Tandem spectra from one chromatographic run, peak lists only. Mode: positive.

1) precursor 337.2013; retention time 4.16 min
151.076/50;153.024/37;198.190/42;210.110/37;226.100/40;281.122/38;301.197/39;319.235/42;328.750/39;332.046/39;335.113/37;335.195/100;335.223/62;337.198/90

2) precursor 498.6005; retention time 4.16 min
118.998/45;137.054/46;162.072/45;211.071/40;221.085/47;243.133/44;265.161/69;342.242/42;478.718/48;479.286/44;484.672/49;492.264/44;496.950/81;498.598/100

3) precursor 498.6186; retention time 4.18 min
107.088/82;122.066/100;124.080/95;136.047/94;164.041/81;194.206/79;197.125/94;233.169/84;265.175/89;271.932/84;324.093/84;354.133/90;365.147/84;496.934/81

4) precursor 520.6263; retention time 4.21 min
133.089/48;188.100/50;191.103/46;221.135/60;249.146/47;287.178/100;309.168/46;327.192/49;353.182/50;394.141/54;415.247/48;456.132/56;518.798/49;518.960/62

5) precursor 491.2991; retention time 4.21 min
143.105/76;227.118/73;227.157/73;236.111/71;241.067/100;281.068/84;333.167/90;375.244/82;390.887/87;397.102/71;441.313/77;456.230/76;460.474/100;481.277/76

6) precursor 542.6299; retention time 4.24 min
125.097/82;146.093/88;221.138/79;254.151/99;258.155/97;272.835/100;299.073/85;331.190/82;366.209/88;383.108/78;524.289/76;539.324/93;540.354/96;540.971/94

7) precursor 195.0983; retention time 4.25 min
95.050/24;105.848/27;113.967/22;129.016/27;135.056/24;136.089/25;140.973/14;151.112/33;151.951/13;176.096/30;177.051/20;192.860/16;193.123/25;195.100/100

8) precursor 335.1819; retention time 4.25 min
177.056/18;189.010/12;192.087/14;211.103/17;220.012/12;279.150/17;291.223/12;296.120/12;319.191/14;325.672/17;333.144/16;333.150/14;333.202/26;335.180/100

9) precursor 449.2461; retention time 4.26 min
226.279/30;227.135/39;243.111/34;245.141/43;262.148/27;287.131/36;321.222/27;341.156/27;351.117/27;431.233/49;434.989/32;447.225/39;447.234/46;449.250/100

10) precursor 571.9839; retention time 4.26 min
199.070/32;243.173/33;254.138/32;277.099/28;281.166/30;291.128/28;404.233/29;484.238/29;494.315/30;529.145/28;565.066/32;570.263/28;570.328/67;571.983/100

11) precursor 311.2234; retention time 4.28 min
113.093/43;124.121/40;134.106/43;135.080/47;137.098/41;165.129/48;193.153/69;211.169/100;215.072/41;235.167/61;247.159/42;275.202/49;293.172/41;293.217/48

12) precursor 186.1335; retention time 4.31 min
90.973/28;126.973/24;127.097/30;143.089/41;145.106/100;146.114/30;163.111/30

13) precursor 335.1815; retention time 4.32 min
127.036/12;145.065/13;167.063/16;167.107/16;193.167/12;197.048/12;237.103/13;265.151/16;278.100/16;283.209/12;295.227/14;312.117/15;321.672/15;335.183/100

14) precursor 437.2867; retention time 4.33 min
101.922/31;196.094/25;203.109/29;220.994/24;241.083/24;292.100/29;340.377/26;369.204/24;391.215/28;393.079/30;420.195/26;435.243/100;435.271/59;437.291/86

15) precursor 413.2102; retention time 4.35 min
125.097/21;141.087/23;150.111/33;187.080/25;221.118/25;261.112/24;281.173/25;285.101/25;307.112/23;339.130/22;376.271/24;393.229/22;395.154/28;413.215/100

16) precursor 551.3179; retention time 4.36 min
179.883/32;233.024/33;301.111/40;323.184/41;325.201/50;365.147/33;369.124/33;433.212/33;533.305/32;534.315/33;548.279/38;549.298/77;549.356/37;551.317/100

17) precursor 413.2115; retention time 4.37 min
167.117/13;175.201/11;181.121/14;216.077/12;241.076/14;246.105/11;299.180/16;331.204/13;335.252/11;375.263/11;395.155/12;411.195/21;411.229/17;413.218/100

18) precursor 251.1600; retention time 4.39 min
105.034/6;106.038/5;149.134/7;160.989/5;181.112/8;184.006/6;193.970/6;209.121/8;233.150/20;233.187/7;234.158/7;242.100/9;249.148/27;251.161/100

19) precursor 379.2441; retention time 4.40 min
107.088/59;115.036/53;127.113/47;174.142/46;180.101/55;218.151/56;219.148/61;223.099/51;233.115/48;307.150/47;359.244/100;376.344/57;377.198/55;377.233/46

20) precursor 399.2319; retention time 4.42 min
134.070/34;176.040/27;191.148/32;205.936/26;258.075/34;261.112/36;297.029/29;309.131/31;327.085/27;339.141/32;342.175/29;397.186/57;397.223/41;399.231/100

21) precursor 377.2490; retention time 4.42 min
125.097/23;127.081/28;155.089/22;210.089/24;217.149/44;237.162/22;263.125/21;282.094/33;301.001/41;309.103/36;359.243/100;360.253/40;375.179/21;375.215/47

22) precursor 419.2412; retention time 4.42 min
118.972/33;227.068/31;237.063/28;263.100/25;279.134/27;279.157/32;285.104/27;287.127/27;302.120/29;347.175/32;362.118/35;400.206/34;401.238/30;419.236/100

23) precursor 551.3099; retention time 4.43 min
177.109/19;210.119/18;226.088/17;251.157/23;261.121/21;284.097/17;303.131/19;355.182/17;402.726/19;417.128/19;437.259/18;483.109/23;549.302/44;551.311/100

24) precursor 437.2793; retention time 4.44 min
102.071/17;144.079/18;184.095/16;211.068/20;240.104/19;295.162/16;343.125/18;349.161/16;351.139/20;393.126/20;417.262/19;435.168/20;435.268/100;437.286/87

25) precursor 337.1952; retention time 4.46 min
95.048/14;141.053/15;144.095/14;195.108/17;227.136/19;242.097/18;255.148/15;285.154/20;291.168/15;305.092/13;318.236/14;335.187/20;335.216/13;337.198/100

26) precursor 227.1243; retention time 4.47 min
80.028/17;98.028/25;105.071/17;121.098/18;123.077/18;160.989/23;165.047/17;186.955/17;193.001/12;211.103/15;225.107/17;227.123/100

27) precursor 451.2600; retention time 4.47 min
120.844/36;227.130/39;233.988/41;237.152/38;243.157/38;261.116/36;278.060/35;335.162/35;335.185/36;393.233/38;394.228/56;416.250/35;449.251/100;449.296/51

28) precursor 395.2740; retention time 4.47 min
119.089/57;133.078/54;191.087/61;210.857/57;261.105/73;266.192/60;277.155/60;287.202/69;292.198/69;337.113/55;377.236/73;379.238/61;386.203/56;393.193/100

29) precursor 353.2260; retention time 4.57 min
135.044/13;152.940/9;183.100/9;184.073/13;224.970/10;226.118/12;241.067/9;245.076/9;259.205/10;307.178/11;311.060/9;335.157/10;337.212/11;353.229/100

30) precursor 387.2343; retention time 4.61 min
128.036/69;149.108/70;157.011/89;199.124/77;209.120/85;212.087/100;222.095/100;225.137/92;245.085/74;291.104/80;309.037/89;348.069/75;370.222/79;371.218/77

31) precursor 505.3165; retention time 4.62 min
179.104/29;206.084/29;267.119/26;267.157/31;289.103/26;295.227/31;318.737/28;375.190/30;418.686/31;485.301/34;489.252/29;503.210/41;503.273/34;505.311/100

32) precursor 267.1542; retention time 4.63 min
122.094/13;156.971/14;187.026/16;189.144/13;190.092/12;198.102/13;217.090/15;232.149/12;233.093/13;233.849/16;246.018/14;250.153/13;265.148/31;267.157/100

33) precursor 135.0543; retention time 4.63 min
88.889/31;107.088/57;115.967/31;135.051/100

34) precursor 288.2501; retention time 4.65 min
105.071/26;108.035/29;123.114/30;132.058/25;147.112/25;165.047/26;165.119/29;169.161/24;218.071/25;222.224/40;246.121/29;250.213/29;252.233/100;253.234/53

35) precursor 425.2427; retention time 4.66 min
131.090/38;157.079/36;265.018/31;274.178/38;277.102/41;336.160/35;371.242/38;388.115/37;407.180/34;409.182/36;415.674/36;423.112/34;423.200/100;423.238/60

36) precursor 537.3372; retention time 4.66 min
99.115/21;137.059/21;213.106/23;257.184/21;317.137/22;353.201/23;365.146/22;381.093/21;429.672/22;463.143/22;534.283/47;534.948/29;535.287/100;535.324/81

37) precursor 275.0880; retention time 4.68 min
131.102/13;141.972/8;193.964/26;195.069/20;206.994/26;214.086/32;246.162/10;252.023/26;255.139/34;257.136/32;273.144/18;275.088/100

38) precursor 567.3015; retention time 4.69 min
121.038/29;162.069/37;167.063/29;239.090/28;291.216/34;305.085/30;323.180/32;341.181/33;453.264/29;505.288/29;514.032/34;557.099/30;565.291/39;565.364/100

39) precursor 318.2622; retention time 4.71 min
123.077/17;198.092/25;199.171/100;200.167/25;209.147/12;215.124/24;217.114/20;218.112/24;221.076/15;239.121/18;249.153/14;299.070/21;303.156/15;318.265/24

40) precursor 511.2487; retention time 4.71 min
111.085/78;153.049/81;216.891/75;267.167/81;273.147/70;279.160/67;321.122/67;357.132/69;359.294/67;443.160/66;471.197/70;471.228/66;508.270/80;509.300/100

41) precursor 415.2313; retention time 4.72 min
125.099/41;135.053/31;199.138/35;224.028/29;227.129/51;261.102/28;271.206/32;358.129/33;372.224/32;378.734/40;381.295/36;397.078/31;413.228/29;415.231/100

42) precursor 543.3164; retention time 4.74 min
187.094/78;227.184/71;241.852/83;261.125/74;331.176/82;357.147/72;458.870/85;466.950/80;481.697/78;498.657/74;499.987/100;506.084/88;509.331/80;540.278/75

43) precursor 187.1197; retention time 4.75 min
127.101/12;133.106/19;141.089/16;163.110/12;169.122/11;181.118/12;187.121/100

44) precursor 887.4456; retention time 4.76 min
104.108/16;149.057/14;227.094/15;395.256/14;401.796/15;417.221/14;455.226/100;455.963/14;456.226/22;459.237/14;685.231/16;847.250/17;853.507/18;861.404/14

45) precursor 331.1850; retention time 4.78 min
108.106/27;116.033/26;160.089/23;177.087/100;178.096/26;185.058/27;188.055/34;191.082/26;199.029/25;215.084/32;227.104/24;261.109/24;288.174/24;307.137/27

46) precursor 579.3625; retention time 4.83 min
184.073/42;251.186/40;325.323/35;349.217/35;351.221/40;367.249/42;411.129/35;413.198/34;415.223/33;426.164/35;457.243/36;483.187/40;498.701/40;577.324/100

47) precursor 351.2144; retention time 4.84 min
132.065/14;207.140/15;229.153/17;233.130/15;253.149/17;273.190/16;300.151/15;305.213/16;312.788/14;313.077/21;340.182/18;349.199/44;349.225/21;351.215/100

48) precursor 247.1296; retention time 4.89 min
135.056/9;153.091/9;163.069/7;171.036/8;174.068/7;174.915/6;179.987/8;187.160/7;207.106/9;209.150/7;212.085/7;240.104/9;245.103/11;247.130/100

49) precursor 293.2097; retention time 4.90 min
109.095/70;111.123/52;123.121/61;185.085/56;197.090/51;222.087/58;230.210/52;235.130/58;259.164/62;277.242/56;282.128/53;290.680/65;291.154/100;291.223/62

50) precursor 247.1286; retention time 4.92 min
107.084/15;117.964/15;135.085/16;166.066/16;188.184/13;189.127/10;209.077/10;209.161/11;239.127/8;247.129/100

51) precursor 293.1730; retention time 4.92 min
93.071/74;98.974/85;149.100/80;204.006/93;237.833/11;241.070/100;273.160/74;277.146/80;283.087/80;291.147/17;291.280/33

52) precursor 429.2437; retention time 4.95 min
140.074/66;201.162/77;245.070/66;257.056/64;324.943/77;372.174/100;409.234/74;410.270/77;411.225/69;411.247/79;411.347/79;414.348/69;427.199/70;427.280/95

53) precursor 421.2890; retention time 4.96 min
91.881/53;124.055/60;124.999/54;132.950/41;184.068/42;219.178/41;245.070/44;251.142/45;273.075/43;361.228/41;379.215/47;418.259/55;419.211/51;419.253/100

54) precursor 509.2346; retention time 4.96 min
93.077/36;125.094/38;221.992/40;250.065/35;317.193/34;319.182/35;332.187/36;346.897/36;467.316/32;485.084/35;488.061/35;507.261/51;507.297/48;509.232/100

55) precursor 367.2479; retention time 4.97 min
105.034/13;140.001/18;159.115/13;219.201/14;221.124/16;275.187/14;293.216/13;322.093/13;328.108/14;329.136/13;346.200/13;351.184/14;365.136/100;365.181/30

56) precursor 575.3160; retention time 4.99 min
159.121/54;193.084/57;237.147/66;291.179/53;292.069/63;337.101/57;347.186/55;365.131/60;371.153/58;396.187/67;401.214/60;443.139/59;552.177/54;573.294/100

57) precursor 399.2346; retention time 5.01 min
107.965/22;121.975/23;129.054/24;193.128/33;211.136/41;227.134/25;228.134/21;240.101/23;245.133/26;271.125/37;335.139/31;343.425/22;383.260/22;399.229/100

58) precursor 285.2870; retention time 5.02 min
95.083/24;100.994/22;114.137/27;128.109/20;141.028/20;151.014/24;169.021/23;169.125/20;240.230/40;242.060/22;247.236/19;267.187/19;283.138/19;285.289/100

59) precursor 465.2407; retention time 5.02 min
171.064/39;233.148/41;257.162/38;331.118/46;331.712/39;337.095/42;353.175/39;405.074/51;419.143/44;427.221/40;439.217/41;444.380/40;463.261/77;465.243/100

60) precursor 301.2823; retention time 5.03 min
94.045/15;98.000/11;137.052/14;137.094/14;140.072/18;177.080/18;237.263/14;240.230/100;241.236/44;242.100/14;242.240/15;254.008/12;266.238/12;285.104/14

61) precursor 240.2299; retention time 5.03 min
137.136/26;145.093/22;163.071/29;181.118/30;201.035/44;209.075/25;223.132/28;228.119/33;240.230/100

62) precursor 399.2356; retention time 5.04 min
122.028/44;125.092/53;133.099/41;183.105/63;211.138/46;227.128/54;265.141/41;309.135/42;345.208/47;369.216/53;397.145/48;397.197/46;397.257/57;399.232/100

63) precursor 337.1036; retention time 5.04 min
135.118/17;194.125/19;209.268/17;250.077/15;253.115/16;267.154/19;273.210/20;280.162/15;283.091/16;313.127/14;317.087/17;317.164/16;335.214/34;337.101/100

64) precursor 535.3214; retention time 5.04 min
142.968/25;174.220/26;265.135/27;307.189/28;338.119/23;342.190/25;351.206/24;363.172/28;515.281/23;515.293/29;532.295/26;533.265/41;533.306/100;535.317/87

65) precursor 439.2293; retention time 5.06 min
115.053/18;121.106/21;151.117/21;205.122/21;219.110/27;227.061/19;253.098/19;259.147/22;295.121/19;374.015/28;391.116/22;422.232/19;437.313/33;439.229/100

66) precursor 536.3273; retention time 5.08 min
142.088/46;156.105/37;184.073/100;193.120/38;245.151/34;252.937/49;289.174/37;347.237/34;379.218/38;420.245/38;461.175/35;477.286/39;517.344/35;518.323/75

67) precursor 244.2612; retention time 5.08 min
94.908/18;107.967/15;111.081/15;135.053/29;203.104/18;205.128/17;220.931/18;224.036/15;242.103/15;244.263/100

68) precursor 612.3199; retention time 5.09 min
117.030/34;139.079/40;149.093/32;183.051/35;205.077/34;239.272/39;268.160/37;335.146/32;438.219/32;517.150/34;545.351/34;580.168/38;609.317/100;610.324/41

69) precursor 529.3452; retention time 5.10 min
121.065/36;146.104/39;152.082/34;179.071/31;263.125/38;307.157/32;385.030/35;447.165/38;459.266/39;475.240/37;505.869/33;527.319/38;527.406/32;529.348/100

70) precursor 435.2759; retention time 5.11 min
222.104/14;225.110/14;233.126/18;235.164/15;247.127/14;368.722/13;379.136/17;413.214/13;414.238/14;416.229/15;417.261/15;432.258/22;433.262/17;435.270/100

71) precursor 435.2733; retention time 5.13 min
161.064/16;204.976/19;216.173/16;229.189/17;245.147/18;311.079/18;313.111/18;322.182/20;335.211/18;399.234/18;417.265/18;433.184/19;433.246/23;435.272/100

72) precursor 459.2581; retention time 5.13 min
124.052/49;156.112/48;217.137/45;227.128/44;229.144/44;253.150/64;271.153/50;289.174/50;370.171/61;375.139/56;405.201/49;423.230/81;441.243/100;456.259/45

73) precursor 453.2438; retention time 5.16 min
123.061/26;200.243/28;205.156/28;214.929/23;227.121/20;229.151/22;232.091/24;274.042/25;351.210/25;419.293/22;436.269/22;447.224/22;451.265/45;453.249/100

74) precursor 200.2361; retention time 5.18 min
101.949/20;109.110/14;110.108/17;115.973/15;117.934/16;119.848/19;119.924/15;122.947/13;131.949/14;134.104/19;173.116/17;181.057/24;193.109/22;200.238/100

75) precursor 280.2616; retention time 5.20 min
106.061/22;137.101/19;149.093/23;165.093/19;184.206/22;218.198/19;225.114/19;240.073/27;250.254/17;261.218/26;262.242/19;278.178/35;278.239/18;280.260/100

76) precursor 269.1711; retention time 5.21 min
92.893/60;136.954/66;149.137/67;202.101/47;209.153/58;210.107/41;227.062/43;233.194/48;234.037/59;234.192/41;253.137/54;257.060/41;267.050/40;267.156/100

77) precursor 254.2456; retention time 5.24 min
95.087/32;100.988/22;121.104/33;123.079/20;149.098/26;167.030/11;206.845/12;207.225/3;224.231/24;234.238/34;237.196/15;238.734/13;254.248/100

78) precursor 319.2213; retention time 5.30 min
105.071/24;145.034/24;205.040/21;226.094/22;246.068/19;247.128/16;256.074/21;271.105/23;299.277/15;301.159/14;301.270/21;303.183/20;317.178/21;319.225/100

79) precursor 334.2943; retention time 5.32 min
111.050/34;161.121/22;167.045/27;195.028/24;205.012/20;214.058/27;232.171/23;265.145/32;279.226/24;293.166/20;298.270/26;313.120/20;316.283/48;334.292/100

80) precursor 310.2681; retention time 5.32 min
147.083/53;175.112/46;191.181/68;203.990/53;211.072/47;215.063/72;227.957/100;236.895/54;239.023/71;247.128/72;249.144/60;269.123/57;277.189/49;310.271/59

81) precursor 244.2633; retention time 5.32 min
106.020/12;135.054/12;189.141/16;197.009/10;197.157/12;211.923/4;222.022/13;235.122/9;242.280/6;244.263/100

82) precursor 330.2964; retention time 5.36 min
109.110/34;217.126/29;221.195/32;223.096/29;230.252/30;233.124/28;263.123/28;270.287/48;294.107/34;294.216/27;294.285/100;312.299/42;319.157/31;330.297/58

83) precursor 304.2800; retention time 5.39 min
79.917/73;118.081/54;147.047/61;218.107/75;223.225/69;229.097/58;256.262/100;257.271/60;275.122/73;278.885/54;285.172/60;286.283/64;302.173/64;302.277/60

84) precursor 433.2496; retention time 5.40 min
100.049/70;140.825/68;208.084/64;247.179/100;261.129/95;300.039/62;310.674/61;340.180/77;345.210/83;368.678/74;393.676/82;407.037/61;431.235/64;431.288/76

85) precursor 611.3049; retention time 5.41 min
141.864/24;167.038/24;211.087/27;212.758/23;235.068/23;241.115/27;349.078/23;354.142/28;383.336/23;437.215/27;483.220/23;564.170/28;593.231/25;611.301/100

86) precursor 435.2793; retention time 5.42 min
165.091/41;226.251/42;227.159/40;235.120/41;309.231/42;333.172/38;349.163/38;352.911/41;365.150/41;370.144/39;410.071/46;420.200/40;424.442/47;433.258/100

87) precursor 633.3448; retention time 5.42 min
107.086/56;161.096/59;165.091/55;175.076/55;202.045/61;219.061/57;240.259/65;257.121/53;319.194/51;320.226/100;353.176/69;354.191/51;403.227/57;537.818/53

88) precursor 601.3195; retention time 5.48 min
135.090/32;165.124/35;197.193/41;233.121/31;250.087/38;284.184/32;345.371/31;397.225/52;413.220/100;414.216/34;432.188/31;453.244/37;495.835/36;583.317/80

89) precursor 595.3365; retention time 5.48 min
123.086/34;193.054/45;224.144/38;351.990/32;373.166/38;413.251/44;431.233/38;432.354/33;445.240/35;467.282/38;475.731/38;485.273/35;593.326/100;595.340/35

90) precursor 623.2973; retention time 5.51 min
109.102/75;186.907/51;244.081/54;267.158/62;285.081/54;291.159/62;327.230/56;337.096/100;361.229/60;379.235/58;463.175/62;606.803/72;621.316/75;621.388/68

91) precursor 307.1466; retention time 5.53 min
125.098/64;147.144/49;161.065/49;166.165/53;167.074/55;195.089/49;209.054/86;216.868/52;273.191/48;274.225/51;289.237/49;298.146/100;305.129/73;305.170/65

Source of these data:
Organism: Homo sapiens
Instrument: maXis
Clinical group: healthy
Material: skin swab
Extract: ethanol-water (1:1)
Method: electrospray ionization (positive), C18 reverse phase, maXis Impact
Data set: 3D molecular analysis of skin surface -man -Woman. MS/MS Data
